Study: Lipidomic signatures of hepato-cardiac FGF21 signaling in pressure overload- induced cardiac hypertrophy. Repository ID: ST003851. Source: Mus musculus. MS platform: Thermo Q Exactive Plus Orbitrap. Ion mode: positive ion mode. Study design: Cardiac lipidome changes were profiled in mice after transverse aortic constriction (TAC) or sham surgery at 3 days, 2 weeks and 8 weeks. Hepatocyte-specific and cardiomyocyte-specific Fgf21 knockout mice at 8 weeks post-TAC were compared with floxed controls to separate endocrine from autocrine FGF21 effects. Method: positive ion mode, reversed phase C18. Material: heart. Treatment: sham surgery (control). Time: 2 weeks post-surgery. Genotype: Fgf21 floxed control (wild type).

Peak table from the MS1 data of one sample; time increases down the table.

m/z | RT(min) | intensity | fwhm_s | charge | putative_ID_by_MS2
928.5910 | 6.32 | 3.2e6 | 12 | 1 | PI 40:6, C49H83O13P [M+NH4]+
806.5647 | 6.35 | 4.3e9 | 12 | 1 | PC 38:6, C46H80NO8P [M+H]+
184.0726 | 6.35 | 1.4e7 | 12 | 1 | C5H15NO4P+
201.7658 | 6.35 | 5.4e6 | 8 | - |
740.5221 | 6.38 | 1.2e7 | 9 | 1 | C41H75NO8P+
772.5275 | 6.41 | 6.9e7 | 8 | 1 |
706.5383 | 6.45 | 3.8e7 | 10 | 1 | C38H76NO8P [M+H]+
778.5743 | 6.48 | 3.1e6 | 10 | 1 |
832.5802 | 6.53 | 5.1e8 | 11 | 1 | PC 40:7, C48H82NO8P [M+H]+
770.5693 | 6.53 | 7.2e6 | 18 | 1 | C43H81NO8P+
836.5414 | 6.60 | 9.5e7 | 12 | 1 | PS 40:6, C46H78NO10P [M+H]+
729.5912 | 6.60 | 2.2e7 | 9 | 1 |
792.5540 | 6.70 | 5.3e6 | 9 | 1 | C45H79NO8P+
734.5125 | 6.70 | 3.6e6 | 9 | 1 |
732.5543 | 6.72 | 8.3e7 | 11 | 1 |
766.5740 | 6.72 | 1.2e7 | 14 | 1 | PC O-36:5, C44H80NO7P [M+H]+
627.5348 | 6.76 | 9.2e7 | 8 | 1 |
904.5892 | 6.76 | 5.2e7 | 8 | 1 |
887.5630 | 6.76 | 2.2e7 | 8 | 1 |
904.5678 | 6.76 | 8.7e6 | 8 | 1 |
887.5419 | 6.76 | 3.3e6 | 8 | 1 |
858.5989 | 6.79 | 2.2e7 | 10 | 1 | PC 42:8, C50H84NO8P [M+H]+
184.0729 | 6.79 | 8.6e6 | 8 | - | C5H15NO4P+
858.5798 | 6.79 | 2.9e6 | 9 | 1 |
782.5657 | 6.83 | 1.7e9 | 10 | 1 |
764.5224 | 6.83 | 1.1e9 | 10 | 1 | PE 38:6, C43H74NO8P [M+H]+
623.5029 | 6.83 | 7.4e6 | 10 | 1 |
790.5703 | 6.86 | 4.5e6 | 8 | - |
653.5499 | 6.86 | 2.6e6 | 10 | 1 |
748.5280 | 6.93 | 5.2e6 | 10 | - |
808.5821 | 6.95 | 9.3e8 | 11 | 1 |
722.5118 | 6.95 | 1.0e7 | 8 | 1 |
742.5748 | 6.99 | 5.8e6 | 10 | 1 | PC O-34:3, C42H80NO7P [M+H]+
790.5379 | 7.00 | 6.4e8 | 8 | 1 |
705.5910 | 7.00 | 3.2e7 | 7 | 1 | SM 34:0;O2, C39H81N2O6P [M+H]+
603.5343 | 7.00 | 1.8e7 | 7 | 1 |
880.5903 | 7.00 | 6.6e6 | 9 | 1 | C45H87NO13P+
863.5643 | 7.00 | 3.5e6 | 7 | 1 | C45H83O13P [M+H]+
774.5430 | 7.00 | 3.1e6 | 8 | 1 |
820.5819 | 7.03 | 3.9e7 | 8 | 1 | C47H83NO8P+
649.5188 | 7.03 | 4.4e6 | 9 | 1 |
577.5187 | 7.06 | 3.4e7 | 11 | 1 | C37H69O4+
766.5586 | 7.06 | 1.6e7 | 9 | 1 |
749.5334 | 7.06 | 6.0e6 | 13 | 1 | C40H77O10P [M+H]+
758.5651 | 7.12 | 1.8e9 | 11 | 1 | PC 34:2, C42H80NO8P [M+H]+
790.5701 | 7.12 | 6.8e8 | 8 | 1 |
834.5996 | 7.12 | 2.4e7 | 14 | 1 |
184.0731 | 7.12 | 1.1e7 | 8 | 1 | C5H15NO4P+
812.5410 | 7.14 | 4.4e6 | 15 | 1 | C44H79NO10P+
780.5514 | 7.20 | 2.5e6 | 13 | 1 | C42H80NNaO8P+
724.5278 | 7.25 | 5.0e6 | 7 | 1 |
838.5578 | 7.25 | 3.4e6 | 15 | - |
816.5538 | 7.28 | 4.9e6 | 8 | 1 |
867.5848 | 7.28 | 3.7e6 | 11 | 1 |
651.5347 | 7.28 | 3.3e6 | 12 | 1 |
717.5910 | 7.30 | 1.1e7 | 9 | 1 | SM 35:1;O2, C40H81N2O6P [M+H]+
820.5837 | 7.32 | 1.9e8 | 9 | 1 | C47H83NO8P+
784.5796 | 7.34 | 4.6e8 | 11 | 1 |
740.5235 | 7.34 | 7.1e7 | 8 | 1 |
816.5893 | 7.34 | 6.0e7 | 12 | 1 | PC O-40:8, C48H82NO7P [M+H]+
788.5434 | 7.38 | 2.5e6 | 12 | 1 | C42H78NO10P [M+H]+
846.5992 | 7.44 | 4.2e6 | 12 | 1 |
720.5545 | 7.47 | 1.9e7 | 11 | 1 | PC 31:0, C39H78NO8P [M+H]+
792.5845 | 7.52 | 2.5e8 | 13 | 1 | C46H83NO7P+
629.5502 | 7.54 | 5.7e6 | 9 | 1 |
766.5383 | 7.56 | 7.5e7 | 15 | 1 |
778.5388 | 7.56 | 6.4e6 | 9 | 1 |
906.6058 | 7.56 | 3.0e6 | 9 | 1 | PI 38:3, C47H85O13P [M+NH4]+
834.5992 | 7.63 | 2.4e7 | 12 | 1 | PC 40:6, C48H84NO8P [M+H]+
603.5344 | 7.63 | 4.3e6 | 12 | 1 | C39H72O5 [M+H-H2O]+
818.6040 | 7.66 | 4.7e7 | 11 | 1 | PC O-40:7, C48H84NO7P [M+H]+
743.6076 | 7.66 | 5.4e6 | 10 | 1 | SM 37:2;O2, C42H83N2O6P [M+H]+
808.5830 | 7.69 | 1.3e8 | 13 | 1 |
716.5236 | 7.69 | 4.8e7 | 9 | 1 | PE 34:2, C39H74NO8P [M+H]+
792.5549 | 7.69 | 9.1e6 | 7 | 1 | C45H79NO8P+
1464.0404 | 7.69 | 5.4e6 | 8 | 1 |
790.5387 | 7.69 | 4.0e6 | 10 | 1 | C45H77NO8P+
766.5731 | 7.71 | 1.1e8 | 13 | 1 | PC O-36:5, C44H80NO7P [M+H]+
692.5588 | 7.71 | 3.4e6 | 13 | 1 | PC O-30:0, C38H78NO7P [M+H]+
748.5234 | 7.73 | 7.0e8 | 9 | 1 |
1496.0452 | 7.73 | 2.1e7 | 9 | 1 |
607.5080 | 7.73 | 2.8e6 | 9 | 1 |
746.5714 | 7.81 | 1.2e7 | 24 | 1 |
778.5377 | 7.87 | 5.1e7 | 9 | 1 | PE 39:6, C44H76NO8P [M+H]+
742.5391 | 7.90 | 3.6e7 | 11 | 1 | C41H77NO8P+
804.5882 | 7.90 | 1.0e7 | 13 | 1 |
796.5832 | 7.93 | 4.8e7 | 10 | 1 | C45H83NO8P+
811.6023 | 7.93 | 1.2e7 | 14 | 1 |
774.5416 | 7.96 | 2.5e8 | 11 | 1 | C45H77NO7P+
360.3616 | 7.96 | 3.3e6 | 118 | - | C25H46N+
804.5536 | 7.98 | 2.4e6 | 12 | 1 |
718.5750 | 7.98 | 2.2e6 | 23 | 1 | PC O-32:1, C40H80NO7P [M+H]+
822.5996 | 8.01 | 1.2e7 | 11 | 1 | C47H85NO8P+
766.5390 | 8.12 | 1.7e7 | 17 | 1 | C43H77NO8P+
750.5435 | 8.12 | 1.7e7 | 10 | 1 |
742.5753 | 8.15 | 4.3e7 | 14 | 1 | PC O-34:3, C42H80NO7P [M+H]+
768.5903 | 8.15 | 1.8e7 | 18 | 1 | PC O-36:4, C44H82NO7P [M+H]+
804.5899 | 8.24 | 1.2e7 | 9 | 1 | C47H83NO7P+
794.6044 | 8.28 | 4.8e7 | 11 | 1 | PC O-38:5, C46H84NO7P [M+H]+
772.5848 | 8.28 | 3.6e7 | 11 | 1 | C43H83NO8P+
776.5599 | 8.30 | 4.6e6 | 9 | 1 |
856.5782 | 8.30 | 3.3e6 | 9 | 1 | C48H84NO8P [M+Na]+
810.6012 | 8.32 | 2.3e7 | 8 | 1 | PC 38:4, C46H84NO8P [M+H]+
820.6220 | 8.32 | 3.9e6 | 7 | 1 |
798.6014 | 8.32 | 3.1e6 | 8 | 1 |
724.5277 | 8.35 | 3.8e7 | 12 | 1 | C41H75NO7P+
208.7734 | 8.38 | 5.3e6 | 11 | - |
834.5957 | 8.39 | 3.8e9 | 14 | 1 | PC 40:6, C48H84NO8P [M+H]+
731.6066 | 8.44 | 7.3e7 | 12 | 1 | SM 36:1;O2, C41H83N2O6P [M+H]+
184.0727 | 8.44 | 1.2e7 | 17 | 1 |
744.5895 | 8.46 | 2.3e7 | 17 | 1 |
754.5373 | 8.51 | 6.3e6 | 9 | 1 | PE 37:4, C42H76NO8P [M+H]+
750.5426 | 8.53 | 7.8e7 | 10 | 1 |
860.6127 | 8.53 | 3.4e7 | 11 | 1 |
768.5530 | 8.54 | 2.6e6 | 12 | 1 |
734.5661 | 8.57 | 6.0e8 | 13 | 1 |
762.5424 | 8.57 | 6.5e6 | 12 | 1 |
792.5900 | 8.57 | 5.2e6 | 15 | 1 |
1484.1030 | 8.57 | 2.5e6 | 12 | 1 |
1468.1285 | 8.61 | 1.2e7 | 10 | 1 |
806.6058 | 8.61 | 2.2e6 | 14 | 1 | C47H84NO7P [M+H]+
770.6038 | 8.64 | 5.2e6 | 14 | 1 |
682.5405 | 8.67 | 4.6e6 | 10 | 1 | C43H72NO5+
1494.1440 | 8.72 | 5.2e6 | 12 | 1 |
776.5561 | 8.73 | 1.2e7 | 13 | 1 | C45H79NO7P+
700.5282 | 8.80 | 2.4e7 | 10 | 1 |
758.6117 | 8.80 | 2.2e6 | 11 | 1 |
757.6246 | 8.82 | 3.8e7 | 10 | 1 |
184.0730 | 8.84 | 5.7e6 | 8 | - |
1460.1025 | 8.84 | 2.7e6 | 10 | 1 |
760.5814 | 8.86 | 8.9e8 | 18 | 1 | PC 34:1, C42H82NO8P [M+H]+
782.5649 | 8.86 | 4.0e6 | 19 | 1 | C42H82NNaO8P+
730.5388 | 8.86 | 2.4e6 | 10 | 1 | C40H77NO8P+
762.5428 | 8.92 | 1.5e7 | 12 | 1 |
752.5604 | 8.92 | 5.8e6 | 12 | 1 | C43H79NO7P+
726.5433 | 9.01 | 7.3e6 | 13 | 1 | C41H77NO7P+
810.5976 | 9.10 | 1.4e9 | 13 | 1 | PC 38:4, C46H84NO8P [M+H]+
184.0730 | 9.10 | 7.2e6 | 15 | 1 | C5H15NO4P+
879.6575 | 9.10 | 2.7e6 | 14 | 1 |
651.5344 | 9.12 | 1.1e7 | 14 | 1 |
792.5526 | 9.14 | 1.5e9 | 14 | 1 | PE 40:6, C45H78NO8P [M+H]+
184.0730 | 9.19 | 6.4e6 | 8 | - |
818.5676 | 9.22 | 3.2e7 | 9 | 1 | C47H81NO8P+
836.6123 | 9.25 | 4.8e8 | 10 | 1 |
750.5437 | 9.27 | 1.1e7 | 13 | 1 |
692.5226 | 9.27 | 2.2e6 | 9 | 1 | PE 32:0, C37H74NO8P [M+H]+
834.5819 | 9.31 | 9.2e6 | 10 | 1 |
605.5500 | 9.31 | 2.5e6 | 12 | 1 |
848.6138 | 9.33 | 1.3e7 | 13 | 1 | C49H87NO8P+
862.6302 | 9.33 | 3.3e6 | 12 | 1 | PC 42:6, C50H88NO8P [M+H]+
733.6221 | 9.39 | 2.7e6 | 12 | 1 | SM 36:0;O2, C41H85N2O6P [M+H]+
794.6035 | 9.47 | 2.7e6 | 12 | 1 | C46H85NO7P+
818.6041 | 9.49 | 5.9e7 | 11 | 1 | PC O-40:7, C48H84NO7P [M+H]+
184.0731 | 9.50 | 4.6e6 | 14 | - | C5H15NO4P+
786.5956 | 9.52 | 9.7e8 | 13 | 1 | PC 36:2, C44H84NO8P [M+H]+
718.5385 | 9.53 | 1.0e7 | 15 | 1 | C39H77NO8P+
808.5807 | 9.53 | 4.6e6 | 18 | 1 |
663.4546 | 9.57 | 5.7e7 | 10 | 1 |
812.6146 | 9.57 | 3.0e7 | 19 | 1 | PC 38:3, C46H86NO8P [M+H]+
680.4807 | 9.57 | 1.6e7 | 10 | 1 |
750.5593 | 9.59 | 7.6e7 | 10 | 1 |
764.5749 | 9.59 | 4.3e7 | 10 | 1 |
708.5119 | 9.59 | 1.3e7 | 10 | 1 |
736.5431 | 9.59 | 4.1e6 | 10 | 1 |
778.5912 | 9.59 | 3.2e6 | 10 | 1 |
722.5274 | 9.61 | 1.1e7 | 10 | 1 |
848.6138 | 9.78 | 1.1e8 | 14 | 1 | C49H87NO8P+
768.5508 | 9.79 | 5.4e8 | 11 | 1 |
745.6230 | 9.79 | 5.5e7 | 11 | 1 | SM 37:1;O2, C42H85N2O6P [M+H]+
627.5347 | 9.79 | 4.7e6 | 11 | 1 |
771.6377 | 9.83 | 2.8e6 | 13 | 1 |
718.5754 | 9.87 | 1.4e7 | 14 | 1 | PC O-32:1, C40H80NO7P [M+H]+
776.5587 | 9.87 | 5.0e6 | 13 | 1 | C45H79NO7P+
794.5682 | 9.89 | 6.7e7 | 10 | 1 |
634.5412 | 9.97 | 9.7e6 | 9 | 1 |
748.5861 | 9.97 | 9.0e6 | 15 | 1 | PC 33:0, C41H82NO8P [M+H]+
821.6247 | 10.02 | 7.6e6 | 21 | 1 |
820.6207 | 10.06 | 1.5e7 | 22 | - | PC O-40:6, C48H86NO7P [M+H]+
862.6309 | 10.15 | 1.6e7 | 14 | 1 | PC 42:6, C50H88NO8P [M+H]+
774.6031 | 10.15 | 1.2e7 | 24 | 1 |
744.5894 | 10.18 | 1.5e7 | 19 | 1 |
834.5823 | 10.18 | 2.2e6 | 11 | 1 |
790.6092 | 10.21 | 2.3e6 | 18 | 1 |
836.6134 | 10.24 | 1.1e8 | 13 | 1 |
744.5546 | 10.24 | 1.0e8 | 11 | 1 |
771.6398 | 10.26 | 1.3e7 | 13 | 1 | SM 39:2;O2, C44H87N2O6P [M+H]+
812.6148 | 10.28 | 1.1e8 | 15 | 1 | PC 38:3, C46H86NO8P [M+H]+
752.5595 | 10.28 | 5.8e6 | 12 | 1 |
770.5721 | 10.28 | 4.7e6 | 13 | 1 | C43H81NO8P+
776.5534 | 10.31 | 5.1e8 | 11 | 1 |
794.6041 | 10.31 | 9.1e6 | 14 | 1 | PC O-38:5, C46H84NO7P [M+H]+
720.5914 | 10.33 | 3.3e7 | 16 | 1 | PC O-32:0, C40H82NO7P [M+H]+
802.5743 | 10.35 | 8.7e6 | 11 | 1 | C47H81NO7P+
782.5679 | 10.35 | 2.7e6 | 11 | 1 |
806.5687 | 10.45 | 2.6e7 | 12 | 1 |
746.6068 | 10.51 | 1.2e7 | 28 | 1 |
824.6153 | 10.54 | 1.4e7 | 16 | 1 | C47H87NO8P+
658.5416 | 10.61 | 5.1e6 | 9 | 1 | C41H68O5 [M+NH4]+
850.6316 | 10.70 | 3.2e6 | 18 | 1 | C49H89NO8P+
778.5745 | 10.83 | 9.6e6 | 13 | 1 |
